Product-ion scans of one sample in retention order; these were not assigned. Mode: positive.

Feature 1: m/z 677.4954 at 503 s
<mz_values>677.4991 675.4391 675.5089 309.2764 675.9125 283.2593 663.3925 674.9349 463.3434 277.2177</mz_values>
<intensity_values>100 8 8 7 7 6 5 5 5 5</intensity_values>

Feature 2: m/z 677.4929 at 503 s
<mz_values>677.4933 675.4293 674.4410 675.4621 674.9350 311.2950 673.9296 221.1397 673.4271 555.3603</mz_values>
<intensity_values>100 13 10 10 7 5 4 4 3 3</intensity_values>

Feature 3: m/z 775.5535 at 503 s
<mz_values>775.5549 772.0098 772.5262 773.5211 771.5504 771.4783 311.2951 773.9927 175.1289 309.2746</mz_values>
<intensity_values>100 12 11 8 8 7 7 7 6 4</intensity_values>

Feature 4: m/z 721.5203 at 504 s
<mz_values>721.5201 719.4675 718.9650 718.4728 309.2722 719.5288 719.9535 349.1853 449.2055 525.2733</mz_values>
<intensity_values>100 15 11 10 6 5 5 4 4 4</intensity_values>

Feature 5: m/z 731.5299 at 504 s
<mz_values>731.5295 729.4633 729.4819 729.5386 728.4789 729.9614 728.9542 311.2910 95.0872 243.1134</mz_values>
<intensity_values>100 10 9 9 8 5 4 4 3 3</intensity_values>

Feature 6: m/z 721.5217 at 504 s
<mz_values>721.5228 719.4667 718.5540 717.9547 719.9414 717.5499 718.4434 719.7910 339.3275 718.4760</mz_values>
<intensity_values>100 11 7 6 6 6 5 5 5 5</intensity_values>

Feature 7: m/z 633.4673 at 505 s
<mz_values>633.4698 631.4425 631.4838 211.0957 339.3265 630.5320 157.0731 215.0852 171.1275 160.9670</mz_values>
<intensity_values>100 14 10 6 4 4 4 4 4 4</intensity_values>

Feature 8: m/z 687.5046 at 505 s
<mz_values>687.4979 685.4375 685.4802 685.5203 125.0963 299.0624 685.9246 341.0152 133.0853 355.0645</mz_values>
<intensity_values>100 12 12 9 5 5 5 5 5 4</intensity_values>

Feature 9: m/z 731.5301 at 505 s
<mz_values>731.5255 729.5176 309.2782 729.9519 728.4893 175.0984 727.5151 101.0592 729.4303 728.9672</mz_values>
<intensity_values>100 12 7 6 5 4 4 4 4 3</intensity_values>

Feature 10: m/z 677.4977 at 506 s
<mz_values>677.4969 674.4570 339.3263 675.4294 675.4908 675.9487 89.0594 184.0710 215.0900 319.2201</mz_values>
<intensity_values>100 11 8 7 7 6 5 5 4 3</intensity_values>

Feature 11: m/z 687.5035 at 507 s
<mz_values>687.5009 685.4557 684.5027 640.4156 683.9465 199.1434 355.0698 684.9658 685.9277 684.4370</mz_values>
<intensity_values>100 11 5 4 4 4 4 3 3 3</intensity_values>

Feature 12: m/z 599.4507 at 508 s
<mz_values>599.4492 185.1352 597.4336 173.1592 578.5056 560.5042 109.1041 81.0319 596.3733 175.1357</mz_values>
<intensity_values>100 7 6 5 4 3 3 3 3 3</intensity_values>

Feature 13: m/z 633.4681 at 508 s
<mz_values>633.4705 631.4228 630.4323 630.9074 630.4907 239.1678 615.4803 339.3076 373.2679 469.3165</mz_values>
<intensity_values>100 12 7 7 4 4 4 3 3 3</intensity_values>

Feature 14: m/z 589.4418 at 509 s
<mz_values>589.4437 587.4159 117.0922 294.1388 243.1223 199.0953 437.3377 329.3315 427.3729 113.0672</mz_values>
<intensity_values>100 9 6 5 5 5 4 4 4 4</intensity_values>

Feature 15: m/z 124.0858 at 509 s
<mz_values>124.0868 83.0622 84.0480</mz_values>
<intensity_values>100 6 4</intensity_values>

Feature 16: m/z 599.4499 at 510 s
<mz_values>599.4502 115.1132 597.4033 173.1513 597.4645 243.1715 343.2239 191.1804 596.4089 437.3755</mz_values>
<intensity_values>100 7 7 6 5 5 4 4 4 4</intensity_values>

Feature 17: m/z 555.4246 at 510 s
<mz_values>555.4240 553.3751 552.3968 83.0898 553.0943 309.2887 115.0740 127.1143 552.3213 161.0929</mz_values>
<intensity_values>100 4 3 3 3 2 2 2 2 2</intensity_values>

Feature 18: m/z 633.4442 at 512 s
<mz_values>631.4201 630.4269 631.4654 631.3463 211.0876 227.1286 310.2791 445.3316 301.2414 377.2165</mz_values>
<intensity_values>100 83 46 31 28 28 26 25 24 21</intensity_values>

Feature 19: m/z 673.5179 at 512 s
<mz_values>673.5199 671.5081 671.4422 670.4343 669.4818 670.4914 311.3018 99.1180 670.9306 323.2581</mz_values>
<intensity_values>100 42 29 26 23 23 20 18 16 13</intensity_values>

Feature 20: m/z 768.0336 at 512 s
<mz_values>765.4911 766.5283 765.9868 307.2671 765.5549 117.0916 766.4839 764.4828 309.2738 311.2968</mz_values>
<intensity_values>100 77 68 62 62 50 46 45 42 40</intensity_values>

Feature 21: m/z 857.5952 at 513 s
<mz_values>857.5920 855.5655 854.0475 283.2679 853.5421 854.5632 264.2650 855.5206 856.0632 175.1394</mz_values>
<intensity_values>100 25 20 18 17 17 15 15 13 12</intensity_values>

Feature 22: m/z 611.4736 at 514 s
<mz_values>423.3624 424.3682 425.3719 609.4377 611.4697 311.3023 608.3693 608.4419 311.2626 149.1366</mz_values>
<intensity_values>100 49 21 15 15 12 9 9 8 8</intensity_values>

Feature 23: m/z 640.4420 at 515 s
<mz_values>640.4476 637.4564 638.4750 637.9496 637.5320 637.9167 411.3485 126.0557 620.5727 636.9344</mz_values>
<intensity_values>100 20 20 11 10 8 7 6 6 6</intensity_values>

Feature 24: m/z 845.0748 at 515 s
<mz_values>845.0789 841.5450 841.6102 843.5212 842.5402 842.5729 309.2781 842.6445 311.2921 239.1255</mz_values>
<intensity_values>100 28 21 20 16 16 15 12 11 10</intensity_values>

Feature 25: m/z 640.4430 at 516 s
<mz_values>640.4497 637.4716 637.4052 423.3653 411.3691 636.9426 243.1756 109.0997 211.0972 638.3849</mz_values>
<intensity_values>100 12 11 9 8 8 8 7 7 6</intensity_values>

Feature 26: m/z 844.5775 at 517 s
<mz_values>844.5812 841.0342 842.5350 841.5907 843.0586 841.5349 840.5402 842.6014 840.6005 161.1180</mz_values>
<intensity_values>100 13 11 10 10 9 9 8 6 5</intensity_values>

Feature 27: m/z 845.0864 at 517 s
<mz_values>845.0809 843.5690 842.0980 841.5448 842.5442 843.0716 842.0388 841.6387 842.4686 842.6130</mz_values>
<intensity_values>100 28 12 10 9 8 7 7 6 6</intensity_values>

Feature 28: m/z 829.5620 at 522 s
<mz_values>829.5598 827.5981 745.4930 825.5396 826.0295 826.5673 827.1426 186.1246 309.2835 743.9966</mz_values>
<intensity_values>100 43 29 28 28 25 21 19 19 18</intensity_values>

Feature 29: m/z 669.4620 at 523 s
<mz_values>669.4631 666.4310 667.4246 666.9696 411.3685 157.1060 284.2816 666.5120 482.3714 667.4963</mz_values>
<intensity_values>100 23 18 14 12 11 11 10 10 9</intensity_values>

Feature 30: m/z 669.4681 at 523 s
<mz_values>669.4708 666.4479 667.4926 411.3600 666.9821 667.9387 667.3818 308.1513 665.9645 175.1375</mz_values>
<intensity_values>100 35 24 18 15 14 13 10 10 10</intensity_values>

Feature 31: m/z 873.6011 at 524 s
<mz_values>873.6005 870.5880 870.0586 871.6401 869.5613 871.5474 309.2762 831.8400 869.6194 175.1292</mz_values>
<intensity_values>100 40 28 17 13 11 10 10 10 8</intensity_values>

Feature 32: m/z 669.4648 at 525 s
<mz_values>669.4663 667.4286 667.9500 666.4444 243.1711 175.1312 667.4887 666.5009 175.1514 665.9712</mz_values>
<intensity_values>100 13 11 9 6 6 6 5 5 5</intensity_values>

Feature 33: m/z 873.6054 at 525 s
<mz_values>873.6025 870.0740 871.5923 870.5845 869.5679 871.0751 291.2037 307.2600 226.1742 637.3358</mz_values>
<intensity_values>100 49 43 38 36 20 14 11 10 9</intensity_values>

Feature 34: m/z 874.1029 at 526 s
<mz_values>874.1027 871.6084 872.5837 870.0946 870.6187 872.0768 790.5289 870.5627 825.0573 871.0528</mz_values>
<intensity_values>100 46 45 28 24 23 18 18 18 17</intensity_values>

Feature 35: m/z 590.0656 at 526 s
<mz_values>587.5509 588.5530 590.0673 307.1856 587.8972 588.3902 412.3670 584.0310 308.2696 186.1312</mz_values>
<intensity_values>100 30 25 21 9 9 8 8 7 7</intensity_values>

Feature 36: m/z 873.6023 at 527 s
<mz_values>873.6016 871.6149 870.0648 869.5732 870.5717 309.2762 871.0968 872.0663 788.5044 871.0596</mz_values>
<intensity_values>100 30 27 23 17 12 11 10 7 6</intensity_values>

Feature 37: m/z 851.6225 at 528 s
<mz_values>848.0524 847.5565 175.1296 848.5609 309.2729 233.1724 262.1992 850.0471 117.0917 849.0569</mz_values>
<intensity_values>100 63 55 49 43 38 29 28 28 25</intensity_values>

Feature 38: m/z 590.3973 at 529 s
<mz_values>587.5514 588.5444 588.4061 413.3876 588.4617 319.1841 409.2743 307.1852 527.3702 122.0696</mz_values>
<intensity_values>100 40 19 15 12 12 10 10 10 9</intensity_values>

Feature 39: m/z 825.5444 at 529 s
<mz_values>825.5399 822.5778 823.4968 821.5360 283.2638 133.1021 101.0644 822.2419 823.5889 309.2876</mz_values>
<intensity_values>100 20 19 19 13 12 12 12 12 11</intensity_values>

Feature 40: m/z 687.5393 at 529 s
<mz_values>687.5397 685.5245 685.4749 684.5070 310.2843 684.4418 81.0310 299.2338 309.2807 685.9470</mz_values>
<intensity_values>100 36 24 17 9 8 8 8 8 7</intensity_values>

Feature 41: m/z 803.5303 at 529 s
<mz_values>803.5245 801.5577 799.5458 309.2800 801.4778 800.5333 307.2669 800.5770 336.7338 635.4692</mz_values>
<intensity_values>100 62 32 24 21 20 19 19 17 17</intensity_values>

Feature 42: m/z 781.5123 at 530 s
<mz_values>781.5187 778.5010 309.2804 779.4996 121.1011 780.0096 346.2945 89.0594 307.2645 308.2729</mz_values>
<intensity_values>100 35 24 24 20 20 19 17 16 16</intensity_values>

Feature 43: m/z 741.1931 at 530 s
<mz_values>737.9969 299.0589 738.4965 737.4916 562.5205 307.2631 309.2794 724.5623 262.2554 429.0893</mz_values>
<intensity_values>100 94 65 49 46 37 36 35 32 28</intensity_values>

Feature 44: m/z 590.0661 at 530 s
<mz_values>587.5457 590.0616 588.5549 587.4296 587.0433 588.3199 221.0482 157.1285 266.2624 318.1891</mz_values>
<intensity_values>100 63 48 16 10 9 9 8 8 8</intensity_values>

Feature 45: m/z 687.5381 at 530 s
<mz_values>687.5379 685.5152 685.4406 679.4500 403.2338 326.1934 684.4847 285.2787 648.3179 684.9744</mz_values>
<intensity_values>100 58 18 14 13 13 12 11 10 10</intensity_values>

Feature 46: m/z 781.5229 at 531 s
<mz_values>781.5159 779.5007 778.5148 309.2760 311.2906 779.9931 779.6143 779.0314 777.9927 308.2706</mz_values>
<intensity_values>100 33 22 21 19 16 15 15 15 13</intensity_values>

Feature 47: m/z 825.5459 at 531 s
<mz_values>825.5415 309.2773 823.5317 823.5603 823.0399 822.0392 736.9801 177.1107 744.4822 764.5735</mz_values>
<intensity_values>100 34 27 27 23 21 19 16 15 15</intensity_values>

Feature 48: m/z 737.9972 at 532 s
<mz_values>737.9937 736.4833 735.9813 735.4789 735.5129 299.0585 310.2833 307.2664 262.2561 309.2817</mz_values>
<intensity_values>100 55 26 25 24 17 17 17 16 16</intensity_values>

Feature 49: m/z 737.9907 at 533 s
<mz_values>737.9984 735.9814 735.4749 371.1621 307.2620 735.5268 309.2794 734.4873 239.0927 736.4856</mz_values>
<intensity_values>100 87 48 42 38 36 34 33 31 30</intensity_values>

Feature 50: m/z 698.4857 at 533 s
<mz_values>698.4854 696.5098 695.4508 309.2502 264.2785 694.9688 133.0845 696.4495 695.5430 367.1826</mz_values>
<intensity_values>100 56 25 19 16 15 14 13 13 11</intensity_values>

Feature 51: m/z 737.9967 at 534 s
<mz_values>737.9934 736.4783 309.2827 735.4760 503.1269 310.2881 265.2511 735.9946 734.5074 544.5237</mz_values>
<intensity_values>100 34 33 31 13 13 12 12 11 10</intensity_values>

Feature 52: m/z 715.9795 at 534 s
<mz_values>715.9798 309.2829 712.9772 714.4782 713.5181 263.2315 713.9670 283.2588 713.7911 307.2629</mz_values>
<intensity_values>100 38 32 29 27 16 16 15 14 14</intensity_values>

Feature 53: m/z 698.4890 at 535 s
<mz_values>698.4886 696.5020 696.0101 696.7872 310.3242 694.4824 694.9881 695.4675 695.9687 309.2768</mz_values>
<intensity_values>100 23 14 13 11 10 9 8 8 7</intensity_values>

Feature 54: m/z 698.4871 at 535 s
<mz_values>698.4882 696.5204 309.2780 695.4980 696.0074 695.4141 694.9637 307.2539 308.2646 695.5804</mz_values>
<intensity_values>100 20 14 12 10 6 6 6 5 5</intensity_values>

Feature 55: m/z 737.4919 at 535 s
<mz_values>737.4896 309.2813 307.2669 734.4615 735.4758 734.5251 729.8325 487.3056 411.3615 283.2641</mz_values>
<intensity_values>100 53 25 21 17 16 16 15 14 14</intensity_values>

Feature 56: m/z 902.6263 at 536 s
<mz_values>902.6218 899.0776 899.6313 311.3039 900.6288 898.6190 899.6727 307.2612 900.0618 737.9987</mz_values>
<intensity_values>100 24 22 20 17 16 16 15 15 14</intensity_values>

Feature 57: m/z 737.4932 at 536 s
<mz_values>737.4913 309.2812 734.4900 95.0868 307.2669 459.2891 576.9023 735.1202 311.3046 735.5412</mz_values>
<intensity_values>100 14 14 12 11 9 9 9 8 8</intensity_values>

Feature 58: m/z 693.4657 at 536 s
<mz_values>693.4730 691.4883 309.2758 190.9032 310.2838 690.4684 115.1107 666.4261 377.1874 185.1341</mz_values>
<intensity_values>100 42 24 17 17 16 14 13 12 11</intensity_values>

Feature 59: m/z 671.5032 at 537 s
<mz_values>671.5056 669.9321 669.4734 669.9680 117.0893 668.4612 668.5099 307.2679 283.2620 335.2149</mz_values>
<intensity_values>100 29 28 26 21 21 21 19 18 17</intensity_values>

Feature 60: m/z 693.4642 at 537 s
<mz_values>693.4689 309.2863 690.4685 177.1121 245.2277 690.1396 691.4774 474.3324 640.9216 288.1608</mz_values>
<intensity_values>100 34 18 17 15 14 14 13 12 11</intensity_values>

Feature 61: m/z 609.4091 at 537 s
<mz_values>609.4165 607.4193 589.5365 588.5248 189.1678 169.1242 606.3688 291.2116 441.7586 303.1306</mz_values>
<intensity_values>100 18 11 10 9 9 9 8 8 8</intensity_values>

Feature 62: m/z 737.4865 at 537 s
<mz_values>737.4935 735.5226 323.2637 735.5654 309.2848 307.2611 324.2570 121.0986 525.2877 734.4908</mz_values>
<intensity_values>100 22 20 16 15 11 11 10 9 9</intensity_values>

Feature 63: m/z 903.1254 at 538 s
<mz_values>903.1205 901.6123 900.5703 899.6711 901.5384 900.6603 901.0509 117.0907 818.0986 900.1458</mz_values>
<intensity_values>100 29 13 11 11 9 9 8 8 8</intensity_values>

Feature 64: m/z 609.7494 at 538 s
<mz_values>609.7567 273.1887 117.0920 588.5405 559.3760 203.1912 391.2373 412.3640 586.4784 607.4769</mz_values>
<intensity_values>100 16 15 15 13 12 12 12 12 12</intensity_values>

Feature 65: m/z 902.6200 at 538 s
<mz_values>902.6266 899.0783 899.5983 900.6436 898.8826 898.5767 647.4384 131.0723 822.5122 898.0839</mz_values>
<intensity_values>100 11 9 9 8 7 6 6 6 5</intensity_values>

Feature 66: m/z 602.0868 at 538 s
<mz_values>411.3637 412.3714 599.3957 317.1742 531.6409 99.0818 600.4835 599.7798 175.1154 228.1777</mz_values>
<intensity_values>100 32 23 15 13 11 11 10 10 10</intensity_values>

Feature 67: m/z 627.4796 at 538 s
<mz_values>624.0331 627.4818 624.4344 542.0117 604.5318 625.4642 108.0926 625.0428 625.4368 97.0839</mz_values>
<intensity_values>100 48 20 9 9 9 8 8 7 7</intensity_values>

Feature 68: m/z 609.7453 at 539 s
<mz_values>609.7459 588.5331 589.5425 367.0550 257.1822 496.3313 235.8266 351.2350 81.0698 604.1909</mz_values>
<intensity_values>100 9 9 7 7 7 7 7 6 6</intensity_values>

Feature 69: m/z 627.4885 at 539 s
<mz_values>624.0334 542.0101 624.4253 625.0401 89.0613 349.9597 415.9897 624.4633 457.9933 306.9240</mz_values>
<intensity_values>100 14 10 9 6 6 6 6 6 5</intensity_values>

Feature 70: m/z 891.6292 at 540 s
<mz_values>888.1015 888.5811 887.6163 889.0919 244.1649 215.1452 447.2997 273.1851 302.2100 115.0738</mz_values>
<intensity_values>100 84 56 51 44 38 30 30 28 26</intensity_values>

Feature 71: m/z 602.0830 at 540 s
<mz_values>411.3589 412.3615 317.1776 319.1886 599.3959 413.3668 312.2119 247.1527 209.1326 228.8143</mz_values>
<intensity_values>100 25 22 15 14 9 8 7 7 7</intensity_values>

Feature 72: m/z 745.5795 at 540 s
<mz_values>745.5837 743.4908 743.5676 743.9882 742.4780 459.3084 668.9293 701.3038 305.1978 463.2938</mz_values>
<intensity_values>100 37 28 19 13 13 12 11 11 10</intensity_values>

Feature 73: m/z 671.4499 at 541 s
<mz_values>671.4471 669.4528 669.5181 265.2573 668.4231 263.2495 668.9453 309.2778 613.7783 173.0877</mz_values>
<intensity_values>100 23 11 11 10 9 9 9 6 6</intensity_values>

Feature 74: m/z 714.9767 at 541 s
<mz_values>714.9771 712.4728 323.2605 133.0871 533.8360 245.2325 711.5663 283.2660 190.9308 173.1620</mz_values>
<intensity_values>100 55 43 33 33 32 26 24 24 22</intensity_values>

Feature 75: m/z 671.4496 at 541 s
<mz_values>671.4493 400.7537 669.4514 669.5429 309.2708 253.1927 668.8984 310.3075 668.4193 668.9639</mz_values>
<intensity_values>100 17 16 13 11 10 10 9 9 8</intensity_values>

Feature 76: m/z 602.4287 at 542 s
<mz_values>411.3641 412.3691 215.1437 273.1828 366.1062 147.1091 582.3795 544.8789 599.3963 325.8847</mz_values>
<intensity_values>100 36 9 8 8 6 6 6 6 6</intensity_values>

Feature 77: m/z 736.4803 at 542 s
<mz_values>736.4836 732.5027 733.4831 309.2855 733.9879 734.8080 307.2639 233.1833 256.2402 733.5651</mz_values>
<intensity_values>100 26 21 20 20 18 15 12 11 11</intensity_values>

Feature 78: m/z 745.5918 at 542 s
<mz_values>743.5595 743.0093 742.4890 283.2707 715.9791 311.2959 743.4816 309.2831 195.1030 81.0703</mz_values>
<intensity_values>100 58 42 41 34 31 26 24 23 22</intensity_values>

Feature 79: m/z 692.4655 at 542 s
<mz_values>692.4589 309.2813 279.2375 690.4783 81.0271 325.3157 405.2376 596.3599 120.9868 89.0586</mz_values>
<intensity_values>100 34 27 25 24 24 23 23 22 21</intensity_values>

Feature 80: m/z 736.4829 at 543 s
<mz_values>736.4865 732.8105 734.4903 310.2851 734.4462 129.0526 173.0807 734.9108 732.9932 733.5254</mz_values>
<intensity_values>100 35 28 18 18 17 17 15 15 14</intensity_values>

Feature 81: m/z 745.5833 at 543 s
<mz_values>745.5817 743.4808 743.5610 743.4192 743.9825 722.9853 688.4222 478.4474 714.9889 628.9102</mz_values>
<intensity_values>100 20 18 10 8 8 8 7 7 7</intensity_values>

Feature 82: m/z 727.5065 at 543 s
<mz_values>727.5098 725.4856 724.4867 724.9498 725.0164 725.4245 548.2812 481.2707 299.2887 311.2952</mz_values>
<intensity_values>100 41 15 13 13 12 12 11 11 10</intensity_values>

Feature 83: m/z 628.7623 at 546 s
<mz_values>628.7572 626.4080 487.3206 625.0446 607.9507 251.8195 191.8960 574.8519 190.8983 197.0710</mz_values>
<intensity_values>100 38 15 15 14 13 12 11 10 10</intensity_values>

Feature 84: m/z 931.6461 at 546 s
<mz_values>929.6345 928.6422 846.0479 928.7443 928.5731 649.4656 127.0550 719.4752 727.9806 930.1133</mz_values>
<intensity_values>100 84 52 49 45 43 41 40 38 37</intensity_values>

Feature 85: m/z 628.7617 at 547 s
<mz_values>628.7560 626.9305 313.1964 291.1564 283.2668 166.1397 611.5255 619.3793 624.2431 626.3309</mz_values>
<intensity_values>100 15 12 12 12 11 10 10 10 10</intensity_values>

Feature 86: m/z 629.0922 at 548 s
<mz_values>629.0963 190.9021 306.8687 430.2902 186.1260 325.1822 465.2297 499.3394 626.8886 228.8148</mz_values>
<intensity_values>100 14 12 11 9 9 9 9 9 9</intensity_values>

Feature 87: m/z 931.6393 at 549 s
<mz_values>931.6458 929.6573 927.6552 849.0459 928.5820 323.2556 239.1522 761.5202 844.0276 744.4761</mz_values>
<intensity_values>100 21 19 18 10 10 9 9 9 8</intensity_values>

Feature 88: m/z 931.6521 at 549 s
<mz_values>931.6418 929.6934 359.1615 929.6511 844.5411 928.6041 895.5308 848.0371 928.6514 117.0899</mz_values>
<intensity_values>100 9 8 8 7 7 7 6 6 6</intensity_values>

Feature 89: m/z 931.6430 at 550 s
<mz_values>931.6434 927.6704 928.6599 929.6859 99.0794 927.5750 749.0281 855.8375 911.6130 309.3240</mz_values>
<intensity_values>100 20 20 17 12 12 11 11 11 10</intensity_values>

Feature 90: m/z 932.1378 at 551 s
<mz_values>932.1496 930.6321 928.1167 929.6724 848.5644 929.6098 463.2477 769.5103 312.2630 930.5059</mz_values>
<intensity_values>100 28 17 16 10 9 8 8 7 7</intensity_values>

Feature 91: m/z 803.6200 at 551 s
<mz_values>803.6233 801.6133 801.5481 800.6188 309.2839 800.0137 800.4986 802.0411 351.2129 81.0321</mz_values>
<intensity_values>100 40 18 15 12 12 11 10 10 8</intensity_values>

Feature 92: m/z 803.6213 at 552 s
<mz_values>803.6213 801.6063 309.2719 800.0463 802.0284 117.0898 175.1372 311.2938 604.9436 293.7103</mz_values>
<intensity_values>100 24 20 15 15 14 14 14 13 13</intensity_values>

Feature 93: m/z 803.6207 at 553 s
<mz_values>803.6237 801.6028 447.2877 800.0004 341.2342 801.5157 802.0108 800.5818 800.2422 801.0199</mz_values>
<intensity_values>100 19 12 11 11 10 9 9 8 8</intensity_values>

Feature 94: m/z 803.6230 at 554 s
<mz_values>803.6210 801.6008 799.5410 802.0198 800.5515 799.9500 236.1320 800.5081 310.9711 310.2866</mz_values>
<intensity_values>100 18 13 12 8 8 7 7 7 7</intensity_values>

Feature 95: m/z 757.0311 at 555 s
<mz_values>757.0224 754.5521 754.6165 753.5754 755.5194 627.4099 133.0892 754.4868 309.2767 503.3866</mz_values>
<intensity_values>100 29 16 16 15 13 13 12 11 11</intensity_values>

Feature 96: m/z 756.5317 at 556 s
<mz_values>756.5253 754.5966 753.5853 753.5181 754.5544 752.8171 754.4887 173.1494 307.2420 554.8937</mz_values>
<intensity_values>100 17 16 16 13 13 12 10 8 8</intensity_values>

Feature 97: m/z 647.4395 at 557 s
<mz_values>647.4349 645.4631 644.4446 366.2717 644.4894 644.9379 644.4156 312.8120 415.3153 494.7729</mz_values>
<intensity_values>100 69 50 46 40 36 34 33 32 32</intensity_values>

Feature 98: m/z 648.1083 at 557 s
<mz_values>648.1088 644.4471 645.4634 644.9703 306.1541 645.9507 210.9987 81.0305 130.1007 302.7151</mz_values>
<intensity_values>100 42 22 21 17 17 16 16 16 15</intensity_values>

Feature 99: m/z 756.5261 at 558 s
<mz_values>756.5241 753.5931 555.4501 754.5868 96.0593 473.8058 585.4409 631.4070 675.1018 754.4723</mz_values>
<intensity_values>100 13 10 10 10 9 8 8 8 8</intensity_values>

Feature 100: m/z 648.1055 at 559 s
<mz_values>648.1005 81.0316 644.4714 645.9471 597.7353 624.7130 644.4518 646.4453 283.2778 644.9438</mz_values>
<intensity_values>100 14 13 13 12 12 12 12 11 11</intensity_values>

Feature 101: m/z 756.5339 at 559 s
<mz_values>756.5274 754.5476 754.5083 754.0466 227.2005 754.9797 214.1558 694.9933 99.0811 357.2761</mz_values>
<intensity_values>100 20 19 11 11 10 10 9 8 8</intensity_values>

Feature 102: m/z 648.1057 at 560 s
<mz_values>648.1078 646.4602 477.2215 117.0907 645.9551 645.8715 644.7688 424.8793 617.2558 217.1104</mz_values>
<intensity_values>100 11 8 8 8 6 6 6 6 6</intensity_values>

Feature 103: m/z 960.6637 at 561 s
<mz_values>960.6598 958.1891 881.0576 651.4559 336.2101 956.6972 135.0778 911.2251 197.0017 959.1478</mz_values>
<intensity_values>100 24 15 14 14 13 12 12 12 11</intensity_values>

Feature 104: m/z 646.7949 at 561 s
<mz_values>248.1596 309.2683 643.4378 331.2228 605.5820 643.7529 238.9305 313.0901 642.2905 350.9040</mz_values>
<intensity_values>100 90 69 67 59 59 57 57 57 55</intensity_values>

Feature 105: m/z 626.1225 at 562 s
<mz_values>623.0319 624.0318 622.0256 245.9334 247.9289 393.9698 541.0117 478.9806 353.9547 540.0037</mz_values>
<intensity_values>100 20 11 4 3 3 3 3 3 2</intensity_values>

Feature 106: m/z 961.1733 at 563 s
<mz_values>961.1722 959.6666 959.6281 873.5766 959.1919 605.7720 958.7075 260.0456 909.7903 628.4019</mz_values>
<intensity_values>100 15 12 9 8 7 7 7 7 7</intensity_values>

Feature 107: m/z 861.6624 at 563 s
<mz_values>861.6649 859.6502 858.0337 859.5959 795.5198 815.5549 775.5268 118.0950 524.3326 628.7630</mz_values>
<intensity_values>100 13 12 11 9 9 8 8 8 8</intensity_values>

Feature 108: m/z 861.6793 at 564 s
<mz_values>859.6521 782.5114 858.0529 803.2162 860.0527 858.5538 857.5764 233.1682 859.1049 858.6088</mz_values>
<intensity_values>100 73 61 60 54 51 46 43 42 40</intensity_values>

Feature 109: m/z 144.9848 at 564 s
<mz_values>121.9664 144.9808 131.9619 122.0527 98.9418 103.0445 133.9615</mz_values>
<intensity_values>100 21 11 4 3 3 3</intensity_values>

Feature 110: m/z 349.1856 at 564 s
<mz_values>349.1834 252.1342 266.1528 154.0601 333.2025 347.2468 347.1920 270.1935 307.1649 177.1237</mz_values>
<intensity_values>100 6 6 6 5 5 4 4 4 4</intensity_values>

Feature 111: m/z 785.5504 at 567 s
<mz_values>785.5530 782.5457 783.0139 783.5894 781.5104 782.2756 782.0845 783.5355 782.0315 783.1447</mz_values>
<intensity_values>100 29 23 14 14 12 11 11 11 10</intensity_values>

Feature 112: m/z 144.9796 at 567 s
<mz_values>121.9659 144.9816 131.9600 122.9730 123.9622</mz_values>
<intensity_values>100 29 13 5 5</intensity_values>

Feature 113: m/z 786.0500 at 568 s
<mz_values>786.0508 175.1321 783.6027 783.5199 782.5205 204.1559 311.2939 233.1960 704.0204 731.1508</mz_values>
<intensity_values>100 27 25 23 20 15 11 11 11 11</intensity_values>

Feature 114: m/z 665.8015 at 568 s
<mz_values>663.4536 495.2628 377.2343 312.3176 117.0899 437.2779 265.0955 137.1083 311.2980 417.3423</mz_values>
<intensity_values>100 84 82 80 75 75 70 68 64 64</intensity_values>

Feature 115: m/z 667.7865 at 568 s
<mz_values>667.7853 665.4401 81.0320 208.8984 233.1689 664.4584 175.1334 117.0924 661.4632 539.3417</mz_values>
<intensity_values>100 36 15 12 12 11 10 10 10 10</intensity_values>

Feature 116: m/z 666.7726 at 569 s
<mz_values>666.7802 663.4595 247.8272 480.1542 375.1865 443.2356 664.4637 132.9922 422.1135 284.8153</mz_values>
<intensity_values>100 70 56 43 37 37 36 33 33 32</intensity_values>

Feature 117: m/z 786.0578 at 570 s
<mz_values>786.0468 784.4937 783.5409 782.0115 739.1441 124.0851 186.1217 306.2043 224.1700 217.0972</mz_values>
<intensity_values>100 22 17 14 13 12 12 12 11 11</intensity_values>

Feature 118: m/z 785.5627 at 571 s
<mz_values>782.5433 782.2939 781.5514 782.0321 783.0244 783.5273 782.2570 782.6074 350.2152 694.5131</mz_values>
<intensity_values>100 76 65 58 56 55 53 48 44 43</intensity_values>
